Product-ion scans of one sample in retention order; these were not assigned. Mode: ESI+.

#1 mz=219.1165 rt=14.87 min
peaks = {201.1437: 4270, 178.0051: 1290, 177.1679: 1290, 175.0135: 1438, 173.0098: 303, 151.1755: 300, 149.0651: 580, 145.0276: 1127, 140.9737: 5737, 136.9985: 752, 130.9881: 509, 123.1497: 550, 121.1247: 573, 105.0903: 671, 91.0510: 10000, 89.0776: 240}

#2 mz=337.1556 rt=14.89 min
peaks = {319.9330: 683, 319.2234: 10000, 309.1354: 317, 301.2403: 1860, 295.2886: 470, 292.2585: 696, 291.1811: 492, 281.2556: 953, 279.2758: 557, 277.2309: 1523, 264.1112: 263, 263.2289: 531, 261.1723: 224, 237.2122: 393, 236.0390: 378, 223.1288: 300, 220.1869: 392, 209.1401: 604, 207.1086: 380, 205.0588: 601, 196.9012: 251, 169.0453: 428, 166.1734: 251, 137.0296: 215, 124.9922: 235, 109.1194: 224, 107.1047: 721, 95.0817: 313}

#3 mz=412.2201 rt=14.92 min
peaks = {412.2194: 2040, 356.1577: 5347, 355.1500: 10000, 328.1636: 241, 313.1523: 1437, 298.0798: 545, 271.0937: 334, 265.0892: 217, 257.0893: 674}

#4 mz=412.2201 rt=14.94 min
peaks = {403.8412: 854, 395.4719: 957, 393.7076: 416, 377.3886: 334, 369.3278: 1570, 357.2090: 941, 356.2113: 10000, 355.1986: 2810, 353.1333: 475, 350.3226: 201, 334.3856: 209, 323.3999: 217, 313.2409: 1111, 306.2463: 557, 217.0660: 386}

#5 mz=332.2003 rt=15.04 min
peaks = {315.2582: 10000, 314.2490: 4492, 304.3416: 2854, 297.2766: 2568, 289.2261: 1190, 288.0102: 1289, 287.2671: 674, 286.2563: 689, 281.1685: 934, 273.1545: 756, 272.2547: 1137, 271.2080: 977, 259.2069: 641, 258.2286: 782, 254.9611: 1510, 253.9907: 1209, 251.8360: 1188, 248.0665: 2207, 246.9154: 775, 245.1577: 760, 211.1041: 1350, 204.1350: 611, 197.0569: 743, 195.0245: 823, 183.1016: 724, 180.1455: 848, 165.1850: 1107, 141.1453: 1028}

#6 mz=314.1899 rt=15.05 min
peaks = {296.2946: 10000, 255.8897: 1580, 228.9016: 1260, 219.1165: 1314, 218.2777: 855, 202.9221: 2022, 175.8854: 1011, 164.1161: 867, 149.0599: 1416, 128.9535: 2754, 105.0329: 2358, 91.0540: 1259}

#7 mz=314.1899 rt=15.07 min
peaks = {305.9882: 336, 297.2375: 10000, 296.2426: 6860, 287.2162: 217, 279.1991: 427, 269.1856: 298, 266.1403: 262, 254.1955: 290, 248.7746: 201, 219.0535: 1636, 193.1189: 250, 183.2295: 345, 165.1835: 410}

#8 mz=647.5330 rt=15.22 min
peaks = {647.5320: 10000, 629.5285: 323, 600.5329: 1842, 571.9886: 94, 535.4066: 1256, 534.4136: 504, 527.1782: 102, 526.4578: 973, 508.3964: 1677, 490.8248: 94, 488.4044: 195, 486.4304: 448, 461.4021: 125, 460.4125: 668, 447.5066: 122, 414.3316: 385, 396.2715: 229, 374.2990: 141, 369.0828: 102, 346.3322: 99, 341.0011: 95, 283.0207: 138, 269.7225: 90, 140.1434: 4009, 128.9545: 145, 122.0906: 95, 116.8413: 89, 105.9000: 89}

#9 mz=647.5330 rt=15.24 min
peaks = {640.0001: 252, 638.6919: 411, 630.2151: 770, 629.3801: 1282, 612.3428: 257, 601.5556: 331, 600.6453: 2571, 584.5735: 205, 573.4530: 663, 553.6719: 266, 543.6010: 209, 536.4662: 720, 535.4508: 10000, 534.0865: 222, 527.6219: 268, 526.5691: 627, 517.5810: 311, 508.5126: 5000, 507.7457: 533, 471.3123: 226, 460.5363: 539, 445.3629: 244, 424.2811: 236, 414.4335: 293, 396.3545: 368, 387.3490: 330, 333.2393: 327, 282.9746: 731}

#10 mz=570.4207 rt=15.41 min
peaks = {554.1498: 284, 553.4371: 10000, 552.4521: 1034, 509.3870: 323, 359.2796: 213, 227.1516: 2781, 184.0193: 376}

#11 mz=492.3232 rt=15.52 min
peaks = {484.0813: 2043, 483.2453: 936, 476.1719: 2141, 475.3062: 10000, 474.4176: 2010, 472.5038: 217, 456.3922: 539, 447.4898: 556, 446.6674: 308, 436.2376: 557, 434.8751: 391, 433.2938: 224, 429.5125: 271, 418.2882: 812, 407.2906: 252, 393.3050: 1013, 392.2061: 303, 390.4192: 235, 380.9148: 249, 351.3045: 230, 341.2522: 206}

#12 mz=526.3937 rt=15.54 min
peaks = {509.3811: 10000, 508.3633: 1292, 385.2868: 9756, 227.1357: 2240}

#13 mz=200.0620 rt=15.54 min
peaks = {200.0620: 10000, 177.0074: 93, 102.0904: 58}

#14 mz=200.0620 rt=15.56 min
peaks = {183.1317: 10000, 159.9052: 3323, 114.1240: 2410, 86.0735: 5352}

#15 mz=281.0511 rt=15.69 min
peaks = {281.0511: 10000, 265.0195: 145, 264.2401: 62, 263.2374: 137, 250.2529: 62, 245.2271: 106, 225.0671: 54, 123.1169: 68, 121.1012: 52, 109.1008: 93, 95.0853: 83}

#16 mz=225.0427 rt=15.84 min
peaks = {211.0949: 986, 209.0809: 2849, 207.1795: 10000, 189.1528: 1603, 183.1295: 419, 180.9448: 218, 179.2108: 484, 165.0951: 337, 151.1888: 1531, 146.9286: 373, 141.0650: 366, 104.9209: 310, 81.0834: 269}

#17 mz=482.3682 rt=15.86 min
peaks = {466.3651: 236, 465.3653: 10000, 464.4012: 1321, 227.1389: 1566, 183.9928: 720}

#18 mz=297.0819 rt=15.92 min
peaks = {281.0489: 2502, 280.1631: 205, 279.2181: 3315, 219.0791: 10000, 205.0368: 1131, 193.0610: 538, 181.1303: 1373, 179.0627: 297, 166.9845: 264, 141.0413: 550, 91.0635: 245}

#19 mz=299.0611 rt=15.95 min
peaks = {281.1900: 3023, 276.9476: 2849, 271.2820: 10000, 270.2799: 5256, 243.1367: 3665, 164.1387: 2161, 158.9197: 2304, 149.0574: 2570, 126.0927: 2209, 112.0128: 2130}

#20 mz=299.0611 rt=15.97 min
peaks = {283.1007: 3223, 282.2790: 6138, 281.2697: 10000, 271.1801: 626, 264.2802: 1455, 256.3160: 904, 253.2151: 504, 246.2519: 255, 243.2839: 573, 240.2818: 291, 239.1362: 970, 229.1213: 415, 221.1411: 1401, 219.9544: 290, 215.0783: 340, 211.2552: 524, 199.0670: 510, 185.2158: 584, 176.8661: 264, 173.0798: 300, 165.0587: 509, 164.0453: 248, 155.0224: 370, 151.0828: 445, 128.1271: 252, 126.9242: 355, 92.9869: 274, 83.1124: 252}

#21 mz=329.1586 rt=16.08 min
peaks = {311.2943: 734, 284.8135: 672, 284.1261: 738, 268.2631: 5938, 247.9439: 626, 226.8857: 4149, 215.8422: 570, 210.8165: 744, 209.0963: 2839, 207.1009: 719, 194.2109: 670, 187.1115: 5134, 186.9121: 811, 179.0703: 1273, 174.9917: 1503, 149.0605: 642, 128.9537: 1521, 119.0786: 681, 98.9838: 10000}

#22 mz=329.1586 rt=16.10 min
peaks = {312.2258: 873, 311.2784: 2756, 297.3027: 366, 293.3519: 544, 287.1381: 546, 285.1854: 680, 284.2400: 540, 273.0184: 10000, 271.2508: 798, 269.0763: 5322, 268.2668: 2612, 259.1432: 805, 257.8295: 414, 252.9716: 6089, 251.0007: 2961, 249.1214: 484, 241.1830: 473, 216.9455: 1846, 213.0525: 1893, 209.1749: 1360, 207.1245: 1388, 201.1507: 369, 197.1801: 624, 187.0986: 1261, 184.8400: 670, 174.8237: 413, 157.0069: 569, 149.0594: 1204}

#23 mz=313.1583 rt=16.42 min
peaks = {296.2585: 214, 295.1130: 10000, 284.2768: 1416, 271.3416: 220, 269.1145: 247, 257.1657: 468, 253.1299: 679, 235.1412: 2847, 229.0081: 239, 225.2142: 241, 217.0475: 8989, 209.1760: 249, 207.2585: 312, 193.1733: 540, 191.0899: 371, 183.1016: 482, 181.0598: 207, 148.9536: 619, 90.9704: 2408}

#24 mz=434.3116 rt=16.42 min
peaks = {376.2618: 961, 366.3048: 609, 331.3739: 584, 296.7966: 547, 212.9583: 569, 206.9776: 1011, 194.2191: 533, 194.1043: 9336, 193.1010: 10000, 192.1034: 576, 128.9537: 1819, 115.0543: 2405, 105.0334: 3086, 98.9838: 6973}

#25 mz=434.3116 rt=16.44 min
peaks = {425.3621: 1151, 419.3616: 455, 417.2707: 1787, 416.1834: 10000, 391.2274: 381, 389.1292: 5781, 387.7210: 486, 378.4277: 637, 377.3773: 504, 376.4357: 743, 373.2833: 413, 371.1937: 825, 349.1078: 612, 344.3077: 732, 329.1754: 698, 320.8820: 540, 314.1341: 451, 312.9348: 884, 310.2509: 3450, 309.2173: 638, 297.1755: 584, 281.1125: 364, 208.0900: 553, 193.1886: 493, 177.1706: 369, 167.0142: 425, 106.0172: 834, 104.8814: 3892}

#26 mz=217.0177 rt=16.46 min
peaks = {199.1207: 3713, 189.0807: 3882, 175.1031: 1494, 172.9917: 1808, 160.8801: 888, 158.0131: 1555, 157.0481: 10000, 154.9481: 3276, 147.0328: 444, 138.9669: 320, 134.9829: 606, 128.8971: 5757, 115.0609: 712, 110.9978: 533}

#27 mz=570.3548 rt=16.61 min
peaks = {553.4611: 3091, 552.3719: 8843, 510.2485: 1216, 509.2347: 3579, 183.9550: 10000}

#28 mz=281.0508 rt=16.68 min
peaks = {264.2373: 600, 263.2127: 10000, 246.2724: 280, 245.2581: 2659, 235.1796: 1698, 225.1751: 501, 211.2330: 242, 207.1976: 212, 175.1319: 220, 169.1311: 324, 165.1629: 328, 163.0745: 322, 160.9863: 246, 155.0751: 447, 150.9840: 362, 139.0518: 290, 137.0725: 345, 123.0991: 433, 109.0426: 231, 97.0701: 240}

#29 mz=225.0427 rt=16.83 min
peaks = {209.0737: 500, 207.1384: 10000, 191.1017: 561, 189.1461: 1042, 183.1419: 663, 179.1512: 1677, 168.1028: 457, 165.1872: 446, 155.1296: 734, 151.1246: 205, 149.1405: 829, 137.1263: 999, 125.0887: 239, 123.0449: 354, 110.1054: 217, 105.0693: 212, 95.1172: 414, 85.0908: 619, 81.0880: 509}

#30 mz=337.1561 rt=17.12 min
peaks = {319.2742: 10000, 301.3214: 1570, 295.3489: 771, 293.3321: 596, 292.3529: 850, 281.2923: 1019, 279.2462: 1254, 277.3146: 1038, 273.2251: 424, 267.3372: 526, 263.3087: 846, 259.1320: 522, 255.1221: 383, 253.1464: 1060, 251.2060: 532, 249.2678: 755, 231.1427: 649, 223.2303: 624, 209.2214: 349, 205.2212: 364, 196.9480: 331, 193.1688: 320, 185.1434: 391, 165.0593: 1116, 153.0808: 780, 150.0235: 375, 128.9986: 818, 109.0842: 655}

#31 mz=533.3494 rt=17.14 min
peaks = {459.2431: 1016, 441.2382: 1837, 339.2888: 5240, 311.1594: 582, 284.9529: 616, 281.0312: 655, 269.0382: 762, 235.2422: 561, 217.0332: 581, 195.0028: 10000, 185.8248: 790, 176.9928: 4060, 146.9818: 888, 128.9532: 801, 116.0056: 703}

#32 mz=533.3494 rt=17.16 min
peaks = {533.3521: 1094, 524.9581: 3037, 516.3725: 2012, 515.3859: 10000, 491.4569: 378, 489.3704: 645, 488.4786: 560, 487.8047: 367, 477.3636: 1708, 476.4661: 891, 475.2019: 1249, 473.2896: 516, 460.3293: 502, 459.2552: 468, 450.6628: 440, 442.3585: 414, 441.2277: 2341, 439.3367: 1025, 429.3904: 342, 423.1749: 903, 389.3690: 438, 385.2991: 466, 379.3015: 1503, 337.3659: 325, 319.2019: 408, 272.1404: 400, 194.9984: 3394, 176.9662: 972}

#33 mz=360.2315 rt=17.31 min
peaks = {345.1949: 1350, 343.1113: 4380, 342.2846: 10000, 341.3426: 650, 340.3062: 1387, 332.3357: 1110, 326.2777: 961, 325.0947: 2175, 323.1783: 578, 315.9308: 1652, 315.2560: 1131, 304.1789: 1423, 302.1612: 2927, 301.2233: 1132, 297.0023: 916, 282.1805: 1520, 276.2034: 1274, 275.0686: 1090, 259.1331: 2235, 218.1306: 590, 204.0942: 652, 203.0920: 1956, 190.0973: 1848, 158.0971: 1588, 144.0995: 519, 137.1783: 1305, 136.1177: 1096, 109.0856: 1823}

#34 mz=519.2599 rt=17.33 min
peaks = {510.3362: 1415, 501.4319: 10000, 492.2635: 592, 487.3179: 847, 477.0311: 526, 475.9445: 850, 473.1160: 606, 463.3757: 831, 462.1361: 769, 460.2584: 1907, 459.4035: 3950, 458.2594: 628, 457.4433: 910, 447.2114: 640, 445.4772: 632, 437.1114: 841, 435.2527: 1005, 434.2573: 1137, 427.2108: 621, 424.1810: 833, 417.4321: 685, 399.2660: 898, 347.2765: 561, 345.3565: 810, 325.1277: 655, 313.3325: 1336, 307.2082: 787, 181.0726: 520}

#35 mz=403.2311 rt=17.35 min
peaks = {386.2805: 3132, 385.3676: 3188, 373.8943: 538, 362.0019: 562, 361.2976: 1305, 358.2734: 408, 347.3519: 1245, 343.2844: 1752, 341.0951: 471, 329.2078: 10000, 328.3322: 654, 319.2359: 338, 318.2519: 728, 302.2776: 2168, 283.3126: 322, 281.2169: 262, 273.1718: 512, 266.2260: 291, 255.2287: 307, 253.2627: 358, 247.2559: 313, 215.1736: 302, 209.8545: 688, 207.2286: 300, 165.1047: 354, 158.9563: 534, 153.1103: 324, 123.1347: 649}

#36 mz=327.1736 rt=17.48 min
peaks = {310.3036: 705, 309.2116: 10000, 300.1950: 523, 291.2307: 1051, 285.1528: 1029, 284.3106: 1752, 281.2603: 375, 271.2746: 578, 267.0912: 1420, 253.1150: 428, 251.0580: 7910, 239.2672: 497, 235.2874: 458, 221.1894: 651, 215.1102: 559, 209.1705: 426, 207.1526: 7417, 205.1262: 1082, 184.0304: 696, 183.1407: 1826, 177.1415: 377, 175.0162: 1076, 169.1659: 847, 149.0130: 881, 135.0441: 392, 104.9922: 457, 99.0408: 587, 89.0573: 363}

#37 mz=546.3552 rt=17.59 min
peaks = {529.3944: 2969, 528.3523: 7866, 485.2944: 341, 441.3173: 238, 183.9659: 10000, 124.9637: 263}

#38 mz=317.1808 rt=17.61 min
peaks = {299.8182: 318, 299.1983: 3657, 289.2963: 572, 285.2714: 325, 271.2704: 547, 261.1167: 378, 259.2231: 323, 257.0742: 329, 247.0995: 285, 205.0957: 397, 197.1580: 217, 196.1797: 640, 195.1493: 2098, 194.1280: 710, 193.1161: 654, 191.1237: 205, 163.1430: 208, 151.1587: 255, 140.1646: 291, 135.0673: 297, 122.0962: 275, 121.0704: 282, 118.9960: 3394, 117.9827: 10000, 116.9930: 7900}

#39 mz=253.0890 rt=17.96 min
peaks = {236.2009: 349, 235.1835: 10000, 217.1864: 778, 211.0862: 1173, 207.2134: 835, 197.1357: 844, 195.0557: 1562, 192.9597: 1405, 179.1809: 975, 177.1141: 411, 174.9866: 254, 168.9433: 338, 165.1470: 853, 153.1710: 375, 151.1046: 916, 139.1828: 396, 137.0594: 1247, 127.0284: 305, 125.0916: 489, 123.0974: 1046, 111.0775: 1091, 108.9817: 408, 99.1250: 513, 97.0568: 431, 83.0698: 604, 81.0441: 403, 71.0562: 282, 69.0952: 600}

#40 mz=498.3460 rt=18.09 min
peaks = {498.3396: 547, 480.3323: 314, 186.0776: 3103, 185.0768: 4590, 184.0733: 10000, 104.1068: 302}

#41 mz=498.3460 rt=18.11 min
peaks = {481.4347: 503, 480.3958: 10000, 478.5502: 378, 185.9789: 2485, 184.9671: 2659, 184.0018: 6362, 124.9502: 209}

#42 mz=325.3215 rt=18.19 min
peaks = {309.1590: 310, 307.3282: 10000, 298.3378: 1598, 297.3545: 447, 283.2163: 685, 279.3034: 609, 269.1943: 448, 267.1263: 585, 266.1906: 536, 265.2503: 599, 252.2164: 269, 251.1877: 213, 249.2529: 351, 239.2303: 224, 237.2982: 249, 235.2874: 269, 233.0723: 266, 232.1191: 284, 229.1168: 227, 225.0925: 345, 198.7772: 329, 183.0674: 621, 181.1630: 495, 176.9938: 204, 165.1339: 319, 138.0119: 231, 137.1014: 501, 123.0677: 380}

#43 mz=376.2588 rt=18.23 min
peaks = {360.1357: 584, 359.2462: 8066, 358.3240: 10000, 341.1825: 721, 340.3531: 867, 320.3687: 3362, 317.2688: 2356, 315.9826: 2144, 307.3138: 1422, 303.3698: 1050, 302.2277: 1088, 293.2280: 4485, 292.0387: 2299, 289.2943: 516, 278.2078: 492, 274.3352: 499, 259.2596: 936, 253.2661: 553, 246.3051: 1982, 244.1638: 809, 241.2077: 569, 239.3042: 799, 209.2213: 1022, 206.9583: 563, 176.1033: 761, 139.0451: 837, 135.0994: 491, 133.0902: 1035}

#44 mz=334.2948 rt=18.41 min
peaks = {317.3013: 2469, 316.3184: 5029, 306.3702: 690, 299.3376: 1273, 278.1605: 1838, 275.9906: 541, 274.0876: 615, 271.2288: 532, 250.1672: 1609, 233.1788: 483, 228.1664: 444, 226.1342: 645, 224.2571: 925, 212.1645: 1677, 206.2318: 1406, 196.1786: 485, 192.2264: 1100, 190.1163: 711, 177.2068: 491, 167.0896: 926, 152.1885: 964, 131.0666: 10000, 129.0580: 547, 123.1291: 890, 113.0629: 5078, 109.1445: 503, 85.1036: 709, 71.0291: 1113}

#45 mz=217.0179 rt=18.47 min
peaks = {199.1213: 6768, 189.1224: 1678, 173.0960: 10000, 158.0134: 613, 157.1367: 7285, 155.0464: 2893, 135.1263: 522, 129.0051: 1515, 111.0793: 2418, 84.9927: 384, 71.0909: 731}

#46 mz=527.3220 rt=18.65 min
peaks = {484.2523: 778, 395.2541: 263, 375.7031: 256, 368.8282: 275, 360.0788: 313, 352.0897: 249, 342.3084: 613, 328.1677: 243, 305.7769: 250, 305.7585: 239, 302.0274: 343, 195.8703: 241, 191.1430: 10000, 163.1476: 465, 155.0135: 300, 149.0963: 406, 135.0807: 1278, 131.9046: 263, 123.9186: 229, 106.0499: 301}

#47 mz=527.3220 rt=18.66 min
peaks = {518.6896: 1220, 510.4306: 10000, 509.4878: 9985, 496.1038: 270, 484.4971: 1703, 483.7256: 230, 482.2737: 274, 481.4006: 408, 473.3617: 304, 469.4050: 437, 467.3142: 432, 466.3319: 773, 464.3178: 544, 454.3164: 2568, 445.4580: 561, 422.3378: 245, 410.8922: 268, 401.3417: 234, 398.2166: 2974, 386.4537: 468, 368.1882: 339, 342.3914: 1312, 325.2220: 246, 289.1688: 248, 273.8407: 448, 191.1585: 4995, 163.1713: 442, 134.9564: 275}

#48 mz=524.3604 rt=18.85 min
peaks = {524.3613: 595, 506.3511: 398, 186.0775: 2433, 185.0768: 3794, 184.0733: 10000, 104.1067: 215}

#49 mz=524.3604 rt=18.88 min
peaks = {507.3321: 212, 506.4019: 10000, 504.4136: 385, 186.0166: 2478, 185.0022: 3540, 184.0058: 7925}

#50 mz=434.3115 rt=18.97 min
peaks = {425.3818: 5278, 423.7514: 2025, 421.1378: 1597, 417.2704: 6631, 416.3213: 10000, 406.3549: 1274, 393.1115: 1455, 390.2912: 1465, 389.1086: 1628, 376.3659: 4937, 375.7051: 3674, 373.9587: 1683, 372.0322: 1344, 371.2859: 2208, 349.0103: 2189, 324.9786: 2612, 322.8415: 4443, 313.3211: 4348, 311.1674: 1381, 308.2603: 1957, 294.0808: 1251, 264.2608: 1600, 242.1841: 1163, 192.1437: 1315, 168.9979: 1481, 153.1677: 1063, 128.0470: 1752, 113.0242: 1769}

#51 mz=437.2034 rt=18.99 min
peaks = {420.2754: 416, 419.3743: 10000, 409.4196: 392, 401.3774: 1449, 399.3537: 387, 392.2915: 1266, 391.3571: 508, 381.3982: 366, 377.2849: 1432, 363.4072: 429, 359.2952: 313, 353.3273: 761, 331.2699: 267, 323.0169: 423, 321.2180: 258, 306.2822: 351, 293.2843: 232, 279.2587: 255, 265.1294: 667, 263.2189: 292, 217.2481: 268, 213.1105: 270, 211.1280: 234, 187.0988: 333, 183.0470: 262, 169.2174: 356, 155.0283: 264, 124.9214: 336}

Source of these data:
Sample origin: Homo sapiens
Acquired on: LTQ Orbitrap Velos
Material: Calu-3 2B4 cells
Treatment: mock infection
Method: lipidomics, positive mode
Time: 0 hours
Project: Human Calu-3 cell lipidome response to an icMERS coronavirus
